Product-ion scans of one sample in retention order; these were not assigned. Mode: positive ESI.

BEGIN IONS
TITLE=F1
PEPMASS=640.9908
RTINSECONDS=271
171.0891 29
172.9908 35
227.0513 37
244.9681 28
247.0503 35
271.9325 29
272.1371 36
285.1416 31
312.8194 39
337.0622 32
383.3575 43
414.1333 33
479.9839 44
542.0215 39
578.0126 36
595.0505 45
597.5101 32
602.0252 32
617.9806 41
637.9615 41
638.9269 35
640.9931 100
END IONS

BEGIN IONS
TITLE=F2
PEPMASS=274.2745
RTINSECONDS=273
102.0935 4
106.0800 4
117.0859 4
134.0818 5
151.1124 4
170.9958 4
189.0385 4
193.0106 4
205.1158 4
225.0699 4
228.9601 3
230.2462 5
230.8861 3
255.1435 6
256.2691 5
274.2766 100
END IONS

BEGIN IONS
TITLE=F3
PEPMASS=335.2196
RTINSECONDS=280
146.9874 11
152.0838 7
162.9198 6
179.0336 6
215.0496 12
223.0993 8
224.0950 10
245.0117 7
265.0363 11
265.0790 6
269.1084 9
280.2452 7
292.9675 6
293.0352 9
296.2321 7
300.9565 7
310.0376 7
317.0596 6
317.1531 9
317.2108 8
333.1733 41
335.2220 100
END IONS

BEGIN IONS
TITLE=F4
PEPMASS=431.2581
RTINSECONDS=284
101.9513 12
156.9130 7
173.1497 8
175.1112 7
187.1202 9
237.0310 9
250.9878 9
265.1444 12
272.9263 8
291.1576 8
294.9089 10
325.0215 9
335.1808 8
336.9855 8
384.2246 8
393.0779 7
401.2081 7
408.4531 10
428.3557 12
428.9617 9
429.2791 11
431.2606 100
END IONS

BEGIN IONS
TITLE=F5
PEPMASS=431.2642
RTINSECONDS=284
85.0638 8
133.0640 7
181.1355 7
221.1512 8
239.0655 8
285.0617 7
287.1354 7
305.9474 11
310.0180 7
314.9955 8
327.0262 7
349.1863 7
371.1468 7
374.9974 9
407.9787 9
413.4981 10
414.1217 9
419.4837 11
428.0324 7
429.2208 17
429.3043 12
431.2581 100
END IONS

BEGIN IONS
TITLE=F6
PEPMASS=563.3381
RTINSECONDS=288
97.0653 9
153.0161 10
175.0198 11
229.0431 6
260.9603 8
277.2318 8
307.9014 12
345.8324 8
355.2336 14
389.1313 6
398.1469 7
402.0435 7
416.0238 8
439.0420 10
460.9488 7
463.0047 9
480.2597 7
492.0846 9
550.5676 7
560.3359 7
561.3411 8
563.3452 100
END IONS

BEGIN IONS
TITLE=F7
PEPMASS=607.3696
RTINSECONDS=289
137.0931 10
167.1118 8
191.1092 12
200.9605 12
201.9032 10
212.0862 10
268.9456 8
289.0387 8
298.0840 14
319.1074 8
366.0601 9
386.2423 8
391.2494 11
418.7802 9
431.1070 8
493.8559 12
503.0305 8
524.6220 8
539.9745 8
605.3330 8
605.3798 18
607.3743 100
END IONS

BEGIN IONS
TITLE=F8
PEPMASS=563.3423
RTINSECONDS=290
129.0991 6
157.1059 7
181.0531 6
227.1329 6
238.0837 6
264.0428 7
267.0305 9
280.9550 8
284.0959 5
329.1465 9
355.2061 6
389.0005 9
391.1267 6
400.8252 6
419.0003 7
473.8627 6
503.1572 6
504.9881 6
519.0295 8
519.1189 7
561.3509 7
563.3431 100
END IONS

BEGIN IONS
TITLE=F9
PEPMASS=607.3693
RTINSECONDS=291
174.0721 10
304.9802 8
369.1879 9
389.1823 8
396.6586 9
417.1820 6
421.0581 7
458.1068 10
465.1310 7
516.0125 5
518.9828 6
521.1428 6
525.1893 6
530.7028 7
571.1523 8
577.0531 6
580.1529 6
589.0372 11
604.3884 6
605.2517 9
605.3380 8
607.3726 100
END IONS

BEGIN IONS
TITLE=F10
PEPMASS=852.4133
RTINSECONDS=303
174.0189 7
179.9086 8
226.1449 8
276.8334 7
277.0224 12
353.0414 6
437.1143 7
437.1954 100
438.1994 25
462.4928 6
463.3468 6
480.4591 8
481.0585 8
523.9370 7
529.9710 6
555.1096 9
680.4544 8
693.7244 8
708.0240 8
734.1210 7
747.2184 6
776.4510 7
END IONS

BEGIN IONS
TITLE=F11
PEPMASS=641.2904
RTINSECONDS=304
90.0560 62
169.0118 45
203.0574 38
227.1301 40
263.0585 38
269.0102 42
285.1799 42
316.2497 43
383.1078 37
437.1927 40
453.1794 70
454.8058 50
457.5005 52
463.5006 47
475.8568 47
507.1781 48
552.1177 40
557.2020 40
603.0251 45
622.0214 43
625.2599 47
641.2849 100
END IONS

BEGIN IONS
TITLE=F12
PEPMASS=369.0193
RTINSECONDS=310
134.0928 56
155.1063 53
180.9780 56
210.1394 49
212.9127 67
230.2907 84
243.9416 93
247.9331 71
255.1362 87
267.1532 53
271.9276 62
276.3126 49
292.9876 58
307.1963 62
309.0761 51
328.9967 56
340.1658 76
342.1607 51
346.1722 89
348.0105 56
348.9945 100
357.3190 80
END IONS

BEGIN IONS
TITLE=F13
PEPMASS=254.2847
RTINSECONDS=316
133.0675 6
137.0887 9
158.0234 8
160.0052 6
165.0902 9
168.9859 5
176.0335 6
188.9606 6
206.9477 9
214.9046 5
218.0830 8
222.1404 8
238.0849 6
249.0580 5
254.2835 100
END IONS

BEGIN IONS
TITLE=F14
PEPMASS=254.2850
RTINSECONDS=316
81.0667 6
95.0090 8
165.9743 8
167.0316 10
178.1293 5
181.9850 7
198.2343 7
201.0111 6
208.1019 7
212.1375 9
213.0072 7
217.0501 6
248.0902 5
254.2825 100
END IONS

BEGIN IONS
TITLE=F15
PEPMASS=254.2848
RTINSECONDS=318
83.0858 4
93.0726 5
141.1273 4
143.0098 4
145.1010 7
176.9399 4
191.0969 6
206.0319 4
254.2843 100
END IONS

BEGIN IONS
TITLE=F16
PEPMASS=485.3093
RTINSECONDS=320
97.0642 4
120.0812 3
143.0344 3
184.0480 5
189.1202 4
203.0602 3
223.0484 5
259.1214 3
272.1249 3
273.0042 3
310.0406 4
329.1713 3
344.1535 3
365.2027 4
366.2419 4
437.1942 10
438.1916 3
447.2055 4
461.2122 6
466.7417 3
476.1761 5
485.3104 100
END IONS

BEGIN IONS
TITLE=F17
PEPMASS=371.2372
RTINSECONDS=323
125.0623 45
152.9772 67
167.9353 43
213.9253 47
224.9158 57
247.9520 57
254.9243 57
259.9315 45
265.9521 43
279.1008 49
285.9670 61
296.9293 73
306.9983 43
309.9874 51
311.2435 55
337.0264 73
338.3589 82
348.0104 80
348.7294 49
348.7616 100
357.1364 49
357.9956 45
END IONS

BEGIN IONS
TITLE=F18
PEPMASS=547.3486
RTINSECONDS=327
84.0787 10
95.0857 7
131.0861 8
150.9870 10
171.1011 8
208.0060 11
238.1248 10
267.1409 7
269.9301 6
277.1147 10
295.0245 9
320.0416 9
330.2775 7
335.0006 9
344.0374 9
371.2660 8
462.0629 13
495.0532 12
519.0128 10
535.0535 8
545.4017 11
547.3407 100
END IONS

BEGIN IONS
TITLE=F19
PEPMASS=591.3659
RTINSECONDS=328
114.9665 8
173.1075 9
199.9873 8
234.2407 6
259.1634 6
290.0674 6
293.0446 9
293.1152 7
319.0099 13
348.9507 11
401.2440 6
409.1367 5
410.3276 7
412.3270 5
414.1269 6
487.0686 6
487.1163 6
513.2852 11
553.0354 7
554.1664 5
569.0574 8
591.3712 100
END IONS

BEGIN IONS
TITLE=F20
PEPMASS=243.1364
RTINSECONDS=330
161.0403 7
181.0132 7
199.9763 9
201.0965 9
204.0115 5
205.0083 10
217.0685 7
226.2246 5
230.9259 7
231.1142 9
241.1475 7
243.1342 100
END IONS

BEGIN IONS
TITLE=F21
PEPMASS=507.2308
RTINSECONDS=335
92.0544 10
105.0326 12
115.0445 12
117.0681 6
122.0619 11
125.9976 10
209.9711 7
224.1059 16
226.0960 9
238.1216 100
239.1298 26
252.1022 18
256.1321 22
257.1393 9
306.8777 8
316.8224 7
335.1579 7
378.7630 7
397.1837 6
411.6683 7
464.9460 6
505.2590 7
END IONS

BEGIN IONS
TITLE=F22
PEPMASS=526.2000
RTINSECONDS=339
95.0818 6
117.0743 5
215.0248 7
238.1188 25
239.1149 6
239.1423 6
254.9251 6
260.1039 13
292.0961 100
293.0280 5
293.1000 8
310.1047 6
340.2981 6
385.1318 7
414.1421 6
419.0451 6
484.2705 9
488.0241 5
489.2372 6
495.6757 6
523.3248 6
526.1984 6
END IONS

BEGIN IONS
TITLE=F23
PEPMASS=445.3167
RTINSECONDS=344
99.1058 7
136.1210 8
139.1183 9
199.1135 7
202.9641 7
221.0349 7
277.0142 8
280.2447 8
313.9524 7
325.1425 9
382.2791 7
392.6522 7
400.8922 7
401.1799 9
405.0858 11
414.9726 8
419.0244 7
419.1722 15
421.0427 7
437.1693 7
438.7203 9
445.3129 100
END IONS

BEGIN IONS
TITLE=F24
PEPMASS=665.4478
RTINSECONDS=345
105.0677 6
121.0639 6
150.0473 6
157.1035 8
167.0502 7
187.0717 9
243.0918 7
263.1021 7
311.2067 8
319.1458 6
335.1986 6
339.2171 11
339.2568 6
371.1775 7
447.2788 8
459.6601 6
465.0503 9
504.2775 6
622.0259 8
645.2756 6
653.7825 6
665.4453 100
END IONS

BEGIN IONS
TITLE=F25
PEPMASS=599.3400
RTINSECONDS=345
81.0711 6
111.0416 6
151.0186 7
177.1115 6
255.0852 11
287.1231 6
310.1480 7
326.1189 10
337.2828 6
339.2326 7
413.2888 6
473.2523 8
485.3017 10
486.3264 7
487.3124 6
499.1484 7
555.3501 25
556.3542 7
557.5494 6
560.6052 6
561.2909 6
599.3394 100
END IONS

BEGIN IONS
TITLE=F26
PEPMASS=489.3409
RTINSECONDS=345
170.0880 7
177.1119 15
178.0228 6
184.0133 7
184.0737 12
187.0653 22
195.0036 9
258.9348 7
265.2513 9
278.0206 8
287.2480 8
306.9968 9
310.1651 6
332.7383 9
383.1586 7
393.1766 7
410.2405 11
418.4628 12
419.1890 14
442.1871 18
487.3519 13
489.3382 100
END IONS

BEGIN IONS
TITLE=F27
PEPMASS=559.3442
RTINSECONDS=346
85.0275 20
86.0145 7
97.0229 15
127.0379 12
170.1103 8
199.1749 7
241.0674 30
259.0826 100
260.0881 18
265.2534 7
300.8831 9
304.9187 6
315.2181 6
319.0398 7
371.1566 6
391.0879 8
423.0318 7
451.0049 10
506.3110 9
512.0594 7
522.1565 9
526.6392 10
END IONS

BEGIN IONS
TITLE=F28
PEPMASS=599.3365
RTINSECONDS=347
229.0278 2
235.0970 3
247.9649 2
299.0663 5
308.1635 3
320.0919 3
323.2521 2
337.1624 3
361.1797 3
399.0332 3
425.1092 3
446.2058 4
477.0916 2
485.3060 17
486.3056 3
486.3473 3
524.6731 3
555.3554 10
578.3243 2
585.8497 2
597.3961 3
599.3380 100
END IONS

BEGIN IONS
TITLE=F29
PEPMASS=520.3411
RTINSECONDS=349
104.1065 12
178.9893 6
184.0751 27
185.0767 6
219.0820 7
297.0977 8
305.2062 6
335.2219 6
369.1815 7
382.1264 10
398.0290 8
416.1821 7
421.4813 9
424.0937 7
469.0562 6
487.0123 6
502.3352 12
503.2863 8
503.3297 11
517.3140 8
517.3450 7
520.3430 100
END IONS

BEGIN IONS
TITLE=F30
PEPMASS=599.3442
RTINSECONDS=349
115.0550 7
150.0569 8
185.0335 9
270.9561 7
294.1163 7
299.0879 7
317.0754 14
349.1648 11
418.2472 8
475.1629 8
483.2484 10
485.3096 15
486.3495 7
513.6823 9
528.1917 8
555.3577 19
556.3400 14
558.1187 8
581.2676 9
597.3657 8
597.4496 11
599.3408 100
END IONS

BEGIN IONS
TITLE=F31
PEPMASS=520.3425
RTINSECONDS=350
104.1084 9
105.1078 6
123.1156 7
160.9771 6
178.9353 9
184.0714 36
238.1240 21
243.2116 6
252.1415 7
266.1151 9
314.9179 6
317.0552 6
324.0772 7
336.8548 6
346.9889 6
348.0180 8
407.1927 8
424.9014 6
466.8011 6
478.2190 7
509.2082 7
520.3438 100
END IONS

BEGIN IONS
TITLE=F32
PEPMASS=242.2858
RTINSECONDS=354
85.0990 6
149.1338 7
161.0128 4
163.0331 6
181.0918 4
193.9798 4
207.2148 6
220.0084 4
223.1331 12
239.0336 4
242.2841 100
END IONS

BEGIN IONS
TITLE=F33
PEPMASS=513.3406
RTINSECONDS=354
128.9169 10
195.1201 8
219.0198 8
225.0721 9
238.1355 12
238.9979 8
241.0761 7
256.1221 9
278.1380 7
300.9508 8
304.9876 9
338.0251 11
362.2472 9
388.1265 7
399.1526 7
411.1547 7
462.8130 10
463.7151 8
466.0138 8
487.1482 8
511.4240 8
513.3428 100
END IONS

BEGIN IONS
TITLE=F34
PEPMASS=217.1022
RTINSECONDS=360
116.0008 71
146.9984 59
155.0382 71
165.0083 62
171.1004 59
173.1187 65
177.0006 82
177.1141 62
186.1089 85
193.0016 100
193.9872 65
195.1131 71
199.1615 85
201.0405 68
202.0923 88
END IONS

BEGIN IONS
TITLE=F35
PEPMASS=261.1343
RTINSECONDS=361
83.0492 56
99.9855 100
121.1007 76
139.1121 53
147.9904 88
255.0081 47
END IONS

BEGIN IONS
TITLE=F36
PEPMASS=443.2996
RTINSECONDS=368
135.0800 5
173.1341 5
175.1517 3
188.0758 4
191.0286 3
231.0574 4
258.9731 4
266.2455 4
274.0671 4
293.1346 5
297.2145 5
315.1828 5
378.7162 5
380.9770 4
386.3430 4
397.0081 7
421.7598 4
441.2731 10
441.3110 5
441.7465 4
441.7767 4
443.2978 100
END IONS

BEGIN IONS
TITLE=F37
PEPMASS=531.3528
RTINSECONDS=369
91.0550 3
95.0880 2
145.0586 2
173.0598 2
199.1252 2
201.0809 2
226.0397 2
236.8682 2
261.0820 2
309.1698 2
347.0678 3
387.2043 2
402.9556 2
419.1854 2
451.1273 2
451.9478 2
463.1189 2
492.5440 2
511.0245 2
529.3113 10
529.8145 5
531.3508 100
END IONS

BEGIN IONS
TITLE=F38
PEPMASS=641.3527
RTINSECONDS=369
118.0003 16
218.0682 11
227.1261 10
227.2018 28
249.2551 8
282.0880 9
297.0944 17
395.0122 9
404.2073 8
435.2999 9
527.3237 36
528.7022 12
563.0409 10
572.0234 8
578.1622 13
597.3226 11
597.3672 16
598.3661 21
599.4028 10
639.3755 19
639.4259 21
641.3569 100
END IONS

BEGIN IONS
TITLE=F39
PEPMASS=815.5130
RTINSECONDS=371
200.0887 6
331.9359 6
347.2048 5
365.1957 6
394.0980 5
415.7780 7
423.2381 5
518.3957 5
531.3684 8
549.2943 6
571.2622 5
579.3824 6
609.4161 5
644.0037 6
713.2418 5
730.8991 5
740.9634 7
743.2427 5
779.4202 6
793.9766 6
804.9576 6
815.5063 100
END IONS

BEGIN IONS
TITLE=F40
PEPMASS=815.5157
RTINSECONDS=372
98.9742 5
159.0821 8
229.0998 5
278.2650 7
297.1313 6
302.1750 7
345.2056 6
377.8491 8
383.1985 7
402.9201 7
419.1107 5
447.0002 10
451.0670 6
457.2511 6
464.2637 7
530.8118 5
607.0811 9
678.9738 5
689.4996 9
729.4029 10
789.9744 7
815.5187 100
END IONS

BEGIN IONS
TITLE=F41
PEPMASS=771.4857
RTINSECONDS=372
89.0586 5
189.1141 4
227.2028 5
229.1060 4
243.1245 6
262.1244 4
266.9787 4
292.2482 4
419.2270 3
433.2386 4
453.2457 3
463.2548 7
507.2654 4
519.2996 4
568.3229 4
632.2785 4
640.2645 5
644.0154 3
647.3788 5
706.9133 4
767.5200 6
771.4827 100
END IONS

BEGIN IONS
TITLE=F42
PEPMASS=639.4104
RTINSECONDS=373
133.0895 4
136.9191 3
169.1041 2
231.0502 2
265.0997 3
271.1557 3
275.2079 4
278.9851 3
328.1928 4
340.9691 4
341.0895 2
359.1013 4
415.2731 3
456.7408 3
540.3458 2
578.2915 2
590.6270 2
597.3671 3
636.4205 4
637.1257 2
637.2000 2
639.4052 100
END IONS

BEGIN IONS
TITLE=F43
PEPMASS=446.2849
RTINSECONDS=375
157.0985 7
166.1048 9
177.0191 8
187.0751 10
225.1460 7
226.9121 6
232.1339 8
248.9375 11
257.1560 5
272.1726 7
273.1965 8
343.1017 8
351.6988 7
366.3883 6
370.2343 5
371.7211 8
375.2113 11
400.2557 6
403.0900 7
423.2170 5
427.2982 6
446.2838 100
END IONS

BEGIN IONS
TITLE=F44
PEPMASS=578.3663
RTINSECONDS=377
127.1467 2
133.0871 4
135.1012 3
136.9185 3
231.0068 3
274.1810 2
306.8254 2
338.2350 2
351.2001 4
351.9671 2
429.3577 2
483.7911 4
567.8743 3
568.8044 3
574.8475 2
575.2592 2
575.3680 7
575.4166 22
575.8630 3
576.4099 6
576.4753 3
578.3628 100
END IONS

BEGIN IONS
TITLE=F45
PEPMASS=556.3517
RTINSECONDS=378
86.1025 4
89.0609 7
133.0867 9
155.0961 3
175.0765 2
177.1112 3
178.1114 3
188.1027 6
225.0983 5
243.1539 2
263.1613 2
265.1623 3
272.1983 4
285.0779 3
371.2180 2
520.3303 3
538.7261 3
553.3433 12
553.8568 6
554.2961 3
554.3777 3
556.3523 100
END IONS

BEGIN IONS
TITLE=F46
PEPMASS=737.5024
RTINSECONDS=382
737.3918 1
737.5017 100
END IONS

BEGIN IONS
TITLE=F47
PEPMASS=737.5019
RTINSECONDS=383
737.5025 100
END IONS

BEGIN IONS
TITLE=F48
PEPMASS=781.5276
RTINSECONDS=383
781.5280 100
781.6649 1
END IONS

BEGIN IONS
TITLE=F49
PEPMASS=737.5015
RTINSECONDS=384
737.5023 100
END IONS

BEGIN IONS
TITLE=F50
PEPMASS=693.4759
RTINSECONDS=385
693.4761 100
END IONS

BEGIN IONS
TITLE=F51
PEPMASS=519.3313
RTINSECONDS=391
517.3711 100
519.3354 14
END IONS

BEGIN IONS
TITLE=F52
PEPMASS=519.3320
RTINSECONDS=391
89.0593 3
516.3264 2
517.3716 100
519.3316 30
END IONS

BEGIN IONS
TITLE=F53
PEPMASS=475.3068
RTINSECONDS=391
89.0576 2
473.2863 4
473.3450 100
475.3079 13
END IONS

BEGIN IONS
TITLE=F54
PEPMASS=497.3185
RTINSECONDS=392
89.0552 12
97.1033 6
113.1314 6
133.0878 22
155.1018 10
166.0857 5
177.1141 10
184.0754 7
188.1059 5
199.1306 5
214.2331 6
257.2391 5
313.0630 5
373.2223 6
395.2283 11
406.2565 6
429.1424 5
479.7968 5
494.8182 11
495.3118 10
495.3972 11
497.3184 100
END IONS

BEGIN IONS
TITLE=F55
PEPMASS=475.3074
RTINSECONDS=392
80.0556 2
89.0589 3
133.0867 3
373.2203 3
472.8034 3
473.3447 100
475.3095 41
END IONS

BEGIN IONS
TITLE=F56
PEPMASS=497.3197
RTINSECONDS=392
89.0592 8
109.0719 3
133.0903 6
177.1099 8
188.1039 6
221.1398 6
231.0603 4
258.0814 7
265.1451 3
272.9589 4
288.9098 5
301.1048 3
309.2020 3
327.2021 3
329.6837 3
364.2132 4
366.0273 4
406.2677 3
484.8926 3
486.8292 4
494.3173 6
497.3179 100
END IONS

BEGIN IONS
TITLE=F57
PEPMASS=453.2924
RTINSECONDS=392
89.0582 15
90.0578 3
99.1186 4
127.0357 4
133.0844 20
153.0970 3
155.0979 3
166.0187 3
166.0924 5
173.0720 3
199.1296 6
269.9482 3
283.1766 5
318.0864 4
332.1070 5
362.7314 6
405.2232 4
437.2304 4
450.3103 4
450.8010 7
451.3636 6
453.2960 100
END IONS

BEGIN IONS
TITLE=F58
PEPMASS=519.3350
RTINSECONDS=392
108.0753 2
133.0858 3
177.1129 4
188.1023 2
239.1886 3
417.2428 3
427.7455 2
462.2887 2
488.5172 2
502.6072 4
508.3591 2
516.3212 3
516.3768 2
516.8189 3
517.3729 100
519.3337 42
END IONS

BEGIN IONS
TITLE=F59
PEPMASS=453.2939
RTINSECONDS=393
89.0603 5
113.1323 2
133.0909 7
135.0026 3
144.0751 6
156.9861 2
166.0913 4
175.0947 2
177.1139 9
188.1038 3
191.0461 3
213.2269 2
231.0351 2
276.1562 3
351.2006 13
351.7042 3
357.1017 3
362.2235 4
450.2874 4
450.7903 5
451.3716 4
453.2946 100
END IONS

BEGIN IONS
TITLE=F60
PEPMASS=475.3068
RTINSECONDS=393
89.0582 7
97.1019 4
133.0922 4
154.1272 3
155.0980 3
166.0900 3
173.1020 3
222.1474 3
254.1419 3
361.2910 3
373.2100 4
373.7167 4
381.1922 3
384.2259 4
393.2393 3
437.2356 4
437.3078 3
472.2909 9
472.5023 3
472.8085 3
473.3472 100
475.3081 97
END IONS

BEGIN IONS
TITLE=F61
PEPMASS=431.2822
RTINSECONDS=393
89.0601 5
102.0670 3
133.0843 7
155.0983 5
177.1110 6
225.1702 2
227.1068 2
284.9822 3
329.6959 2
344.9302 2
354.1198 2
355.7234 4
371.9734 3
411.3966 3
415.2442 3
428.7899 5
429.1322 2
429.3179 100
431.2778 70
END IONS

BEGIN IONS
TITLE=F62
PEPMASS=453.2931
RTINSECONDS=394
89.0602 4
107.0718 3
125.0817 3
133.0862 9
166.0864 4
177.1139 5
189.0576 5
217.1087 4
221.1446 3
244.1563 4
275.1144 4
291.9889 4
351.2018 6
351.6965 5
359.1838 5
360.1997 3
406.2470 4
439.2591 4
441.7276 4
450.7785 4
451.2941 4
453.2938 100
END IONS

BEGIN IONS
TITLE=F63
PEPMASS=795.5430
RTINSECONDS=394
90.0638 1
131.0719 1
134.0905 1
176.1001 1
184.1242 1
224.1049 1
313.2776 1
367.2344 1
387.9191 1
494.8020 1
613.3384 1
644.2617 1
646.3428 1
649.9684 1
679.4459 1
729.9524 1
733.5026 1
748.2670 1
779.6443 1
791.3801 1
791.6609 1
795.5435 100
END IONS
